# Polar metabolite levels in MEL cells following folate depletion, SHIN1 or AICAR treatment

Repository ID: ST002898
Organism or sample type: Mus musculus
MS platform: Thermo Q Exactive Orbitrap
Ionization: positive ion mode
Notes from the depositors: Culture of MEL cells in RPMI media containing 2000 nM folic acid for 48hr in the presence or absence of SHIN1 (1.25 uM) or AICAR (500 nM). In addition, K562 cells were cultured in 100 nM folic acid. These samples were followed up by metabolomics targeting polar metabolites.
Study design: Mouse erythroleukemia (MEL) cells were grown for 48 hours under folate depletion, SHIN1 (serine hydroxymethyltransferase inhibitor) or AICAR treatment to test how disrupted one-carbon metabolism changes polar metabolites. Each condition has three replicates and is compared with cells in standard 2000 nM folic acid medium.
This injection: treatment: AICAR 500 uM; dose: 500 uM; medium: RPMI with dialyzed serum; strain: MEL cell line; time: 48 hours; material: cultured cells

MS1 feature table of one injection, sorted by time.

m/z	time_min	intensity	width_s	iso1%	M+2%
181.061	2.53	2.4e6	12	-	-
182.093	2.53	1.8e6	13	-	-
308.098	2.53	1.6e6	16	14	-
272.088	2.53	1.6e6	15	16	-
198.076	2.53	1.3e6	19	-	-
148.061	2.53	1.2e6	10	-	-
212.103	2.53	1.1e6	19	-	-
195.085	2.53	7.7e5	14	-	-
649.633	2.53	6.8e5	17	-	-
124.076	2.53	5.8e5	9	-	-
230.139	2.53	5.6e5	29	-	-
116.034	2.53	5.6e5	10	-	-
140.071	2.53	5.1e5	10	-	-
758.603	2.53	4.9e5	14	-	-
703.547	2.53	4.9e5	24	-	-
115.050	2.53	4.7e5	7	-	-
326.145	2.53	4.5e5	10	6	-
82.956	2.53	4.1e5	20	-	-
358.125	2.53	4.0e5	12	7	-
188.092	2.53	4.0e5	16	-	-
192.050	2.53	3.8e5	7	-	-
285.072	2.53	3.6e5	6	-	-
218.103	2.53	3.3e5	13	-	-
120.066	2.53	3.3e5	6	-	-
313.103	2.53	3.2e5	12	-	-
336.093	2.53	3.0e5	4	-	-
303.045	2.53	3.0e5	9	-	-
360.363	2.56	1.9e6	36	-	-
282.118	2.56	1.4e6	14	17	-
198.053	2.56	1.0e6	9	-	-
300.119	2.56	7.6e5	42	-	-
776.643	2.56	4.7e5	6	-	-
95.060	2.56	4.5e5	10	-	-
219.098	2.56	3.6e5	10	-	-
186.076	2.56	3.3e5	10	-	-
337.124	2.56	3.2e5	10	-	-
272.076	2.58	8.6e5	36	-	-
145.076	2.58	8.6e5	10	-	-
128.034	2.58	6.2e5	16	-	-
792.590	2.58	4.6e5	16	-	-
172.097	2.58	4.5e5	14	-	-
168.066	2.58	4.3e5	17	-	-
128.107	2.58	3.7e5	9	-	-
271.056	2.58	3.4e5	12	-	-
263.088	2.58	3.3e5	14	-	-
124.087	2.58	2.7e5	6	-	-
361.366	2.61	6.2e5	37	-	-
258.125	2.61	5.6e5	13	-	-
224.077	2.61	4.4e5	11	-	-
174.087	2.61	4.3e5	9	-	-
262.112	2.61	4.1e5	11	-	-
130.159	2.61	4.0e5	17	-	-
260.113	2.61	3.9e5	14	-	-
257.064	2.61	3.0e5	6	-	-
315.071	2.61	2.8e5	6	-	-
222.040	2.63	1.8e6	17	-	-
104.034	2.63	1.7e6	4	-	-
127.012	2.63	1.4e6	9	-	-
307.069	2.63	7.9e5	9	6	-
271.043	2.63	7.8e5	15	-	-
208.082	2.63	6.8e5	22	-	-
121.076	2.63	3.8e5	17	-	-
742.575	2.63	3.0e5	6	-	-
323.109	2.63	2.9e5	4	-	-
277.056	2.63	2.8e5	13	-	-
234.061	2.65	2.4e6	26	-	-
197.092	2.65	1.5e6	26	-	-
249.061	2.65	1.2e6	16	-	-
138.092	2.65	1.1e6	10	-	-
183.113	2.65	9.8e5	16	-	-
254.097	2.65	9.2e5	7	-	-
200.067	2.65	7.9e5	13	-	-
275.076	2.65	4.8e5	3	-	-
904.591	2.65	4.6e5	6	-	-
256.043	2.65	4.3e5	4	-	-
334.338	2.65	4.1e5	28	-	-
348.083	2.65	3.1e5	10	-	-
304.300	2.68	1.9e6	31	26	-
149.032	2.68	1.3e6	13	-	-
121.061	2.68	9.2e5	10	-	-
91.717	2.68	5.8e5	16	-	-
96.021	2.70	8.7e5	11	-	-
114.032	2.70	4.7e5	6	-	-
74.097	2.70	4.2e5	11	-	-
170.093	2.70	3.1e5	9	-	-
200.080	2.70	2.9e5	7	-	-
254.187	2.73	5.3e5	10	-	-
261.080	2.73	4.5e5	3	-	-
107.061	2.73	4.3e5	11	-	-
401.069	2.73	7.3e5	10	8	-
229.118	2.75	1.8e6	21	-	-
315.015	2.75	1.4e6	8	-	-
317.013	2.75	9.7e5	3	-	-
127.060	2.75	8.1e5	6	-	-
251.088	2.75	6.9e5	19	-	-
244.264	2.75	6.6e5	19	-	-
259.129	2.75	6.3e5	11	-	-
359.041	2.75	5.8e5	4	-	-
89.060	2.75	5.0e5	7	-	-
95.060	2.75	4.9e5	7	-	-
